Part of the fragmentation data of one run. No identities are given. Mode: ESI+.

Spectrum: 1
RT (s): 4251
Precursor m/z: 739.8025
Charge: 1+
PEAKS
[132.1385]=23
[133.1418]=1
[296.3316]=1
[352.3943]=1
[590.6602]=1
[608.6704]=100
[609.6748]=48

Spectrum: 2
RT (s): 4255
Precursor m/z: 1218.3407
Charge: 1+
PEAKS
[296.3315]=2
[297.3347]=2
[352.3927]=2
[353.3969]=1
[591.6627]=2
[592.6672]=1
[608.6700]=48
[609.6738]=100
[610.6773]=61
[611.6808]=7

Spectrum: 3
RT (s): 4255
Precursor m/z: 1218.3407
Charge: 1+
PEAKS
[591.8041]=1
[608.9280]=47
[609.8285]=100
[610.7491]=44

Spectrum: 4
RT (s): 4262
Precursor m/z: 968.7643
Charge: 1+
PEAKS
[643.6252]=14
[644.6276]=22
[645.6147]=88
[646.6219]=61
[647.6250]=100
[649.6748]=26
[651.6822]=23
[950.1093]=12
[951.0612]=23
[952.0839]=13

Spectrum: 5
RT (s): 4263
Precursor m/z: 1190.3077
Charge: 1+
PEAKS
[296.3316]=3
[297.3351]=2
[352.3944]=2
[353.3979]=2
[580.6390]=51
[581.6420]=98
[582.6453]=47
[608.6696]=47
[609.6734]=100
[610.6771]=54

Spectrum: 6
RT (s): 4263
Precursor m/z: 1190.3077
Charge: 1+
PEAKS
[580.8363]=49
[581.7675]=91
[582.7310]=41
[583.4397]=2
[608.7770]=44
[609.7838]=100
[610.7642]=50
[611.4001]=2
[1172.2310]=1

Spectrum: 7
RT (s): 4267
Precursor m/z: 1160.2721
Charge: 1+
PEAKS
[282.3149]=1
[296.3312]=31
[300.3256]=4
[324.3626]=2
[352.3941]=12
[534.5982]=6
[552.6078]=97
[580.6390]=9
[590.6600]=9
[608.6702]=100

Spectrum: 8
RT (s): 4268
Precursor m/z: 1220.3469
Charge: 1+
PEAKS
[296.3306]=2
[297.3349]=2
[353.3979]=2
[592.6678]=2
[593.6667]=2
[608.6708]=16
[609.6743]=66
[610.6777]=100
[611.6810]=65
[612.6842]=16

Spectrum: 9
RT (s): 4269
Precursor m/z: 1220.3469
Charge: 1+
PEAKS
[608.8342]=16
[609.8519]=67
[610.8258]=100
[611.7844]=65
[612.7694]=17
[1220.3463]=3

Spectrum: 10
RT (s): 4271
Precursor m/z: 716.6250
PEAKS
[95.0858]=94
[97.1016]=89
[109.1015]=100
[111.1172]=75
[123.1166]=74
[370.3490]=41
[419.9191]=32
[575.5033]=36
[647.6367]=31
[654.9179]=31

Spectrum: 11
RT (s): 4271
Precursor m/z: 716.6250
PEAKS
[369.4055]=54
[370.4319]=100
[371.4396]=56
[575.7365]=4
[658.7333]=3
[680.5287]=2
[681.8740]=2
[697.9003]=7
[698.8062]=17
[699.7452]=44

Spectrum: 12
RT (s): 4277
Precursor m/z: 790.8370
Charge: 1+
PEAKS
[95.0855]=2
[121.0283]=3
[123.1172]=2
[164.0083]=2
[184.0733]=100
[185.0770]=13
[186.0780]=5
[491.5184]=2
[649.5116]=3
[716.8006]=3

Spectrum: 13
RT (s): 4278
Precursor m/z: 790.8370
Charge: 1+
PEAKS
[184.0680]=3
[605.6498]=22
[649.6863]=3
[716.8273]=4
[737.8901]=11
[754.9449]=7
[755.9238]=100
[772.1724]=4
[772.9739]=19
[773.9111]=30

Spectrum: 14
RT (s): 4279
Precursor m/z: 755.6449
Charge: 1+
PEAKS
[488.5953]=4
[608.8328]=7
[609.7936]=55
[610.8224]=100
[611.8210]=3
[624.9161]=2
[697.8286]=3
[736.9575]=3
[737.9230]=38
[738.8684]=3

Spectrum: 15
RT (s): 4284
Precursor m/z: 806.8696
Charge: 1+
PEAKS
[95.0847]=4
[109.1015]=5
[123.1160]=4
[184.0733]=100
[437.1454]=10
[438.1505]=11
[534.5961]=7
[640.6767]=7
[730.8251]=5
[788.8788]=8

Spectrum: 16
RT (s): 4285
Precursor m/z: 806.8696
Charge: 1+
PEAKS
[437.3128]=7
[640.8511]=6
[730.9918]=7
[747.6969]=6
[748.6963]=8
[753.9861]=8
[770.6913]=7
[771.9341]=27
[788.9346]=100
[789.9254]=80

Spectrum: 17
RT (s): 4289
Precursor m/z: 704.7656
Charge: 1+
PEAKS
[184.0537]=10
[284.3195]=20
[340.3848]=29
[579.4744]=19
[644.8169]=8
[646.7526]=7
[668.8612]=7
[669.8496]=18
[686.8525]=79
[687.8304]=100

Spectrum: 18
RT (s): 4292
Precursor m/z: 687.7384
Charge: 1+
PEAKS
[379.4545]=10
[421.4900]=9
[430.1914]=11
[431.1366]=13
[432.1713]=17
[463.6695]=11
[561.7673]=10
[603.8102]=10
[660.8657]=25
[669.8785]=100

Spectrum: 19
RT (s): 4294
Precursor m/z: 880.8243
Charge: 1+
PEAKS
[552.6771]=8
[577.7136]=22
[578.7076]=76
[579.6940]=100
[580.6821]=71
[581.6715]=73
[605.7278]=16
[606.7125]=56
[607.7092]=73
[863.9980]=19

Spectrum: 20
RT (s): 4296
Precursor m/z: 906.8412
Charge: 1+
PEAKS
[577.6898]=21
[578.6895]=30
[579.6868]=29
[604.7393]=44
[605.7385]=75
[606.7103]=92
[607.6686]=100
[632.7181]=17
[633.7290]=28
[889.9636]=38

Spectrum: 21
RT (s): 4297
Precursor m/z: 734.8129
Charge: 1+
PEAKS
[153.1131]=1
[167.1107]=1
[169.1222]=2
[183.1653]=1
[184.0935]=2
[211.1312]=1
[225.2422]=1
[367.2157]=2
[716.0437]=5
[717.7469]=100

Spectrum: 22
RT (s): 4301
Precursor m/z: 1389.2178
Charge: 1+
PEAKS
[736.8148]=32
[762.8906]=23
[764.6921]=35
[765.8369]=22
[1328.6771]=19
[1330.3647]=46
[1332.4906]=24
[1371.5231]=19
[1372.5508]=100
[1373.4871]=35

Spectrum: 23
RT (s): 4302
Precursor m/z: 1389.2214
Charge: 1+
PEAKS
[762.8879]=38
[763.8330]=19
[764.7383]=28
[765.8433]=24
[784.8317]=21
[1329.5277]=28
[1331.0621]=36
[1354.9537]=21
[1371.5354]=100
[1372.4751]=18

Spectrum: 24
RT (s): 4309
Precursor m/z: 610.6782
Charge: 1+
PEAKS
[591.9479]=100
[592.8660]=7

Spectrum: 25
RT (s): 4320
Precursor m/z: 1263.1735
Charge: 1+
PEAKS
[652.6474]=16
[653.7509]=12
[1164.4330]=9
[1204.3611]=21
[1206.4489]=18
[1210.4216]=12
[1218.4696]=12
[1228.7688]=14
[1246.4717]=100
[1247.4403]=11

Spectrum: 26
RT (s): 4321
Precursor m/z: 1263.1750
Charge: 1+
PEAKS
[638.6497]=32
[652.6892]=43
[680.8497]=23
[1008.8231]=18
[1189.3317]=15
[1203.3976]=36
[1233.0530]=27
[1235.5417]=12
[1245.4188]=100
[1246.3191]=23

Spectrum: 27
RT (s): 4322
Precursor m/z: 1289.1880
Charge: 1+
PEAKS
[652.8804]=22
[680.7769]=38
[681.7557]=28
[908.7950]=22
[1090.3269]=22
[1090.9825]=41
[1230.1782]=23
[1271.6278]=23
[1272.4558]=100
[1273.3387]=24

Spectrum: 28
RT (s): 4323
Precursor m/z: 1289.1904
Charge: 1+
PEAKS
[638.8343]=13
[652.6306]=18
[680.7053]=53
[682.7128]=11
[725.6061]=13
[907.4375]=16
[1090.0149]=11
[1229.2834]=15
[1271.4336]=100
[1272.3634]=25

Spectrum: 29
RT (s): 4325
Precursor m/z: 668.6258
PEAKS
[283.2702]=6
[311.3281]=6
[369.3896]=46
[370.3885]=100
[371.3925]=66
[427.4095]=7
[608.5933]=5
[610.6442]=7
[650.6755]=45
[651.7081]=23

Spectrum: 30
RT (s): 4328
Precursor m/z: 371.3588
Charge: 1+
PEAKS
[162.1733]=52
[190.1756]=42
[216.2586]=51
[235.2818]=50
[244.2664]=88
[245.2610]=100
[258.2544]=52
[259.2905]=73
[260.2917]=60
[289.3493]=83

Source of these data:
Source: Homo sapiens
Acquired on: LTQ Orbitrap Velos
Study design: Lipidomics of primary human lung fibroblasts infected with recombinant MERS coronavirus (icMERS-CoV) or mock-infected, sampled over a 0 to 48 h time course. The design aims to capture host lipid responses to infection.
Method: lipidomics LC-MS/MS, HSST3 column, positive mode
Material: primary lung fibroblasts
Treatment: icMERS-CoV infection
Time: 0 h
Data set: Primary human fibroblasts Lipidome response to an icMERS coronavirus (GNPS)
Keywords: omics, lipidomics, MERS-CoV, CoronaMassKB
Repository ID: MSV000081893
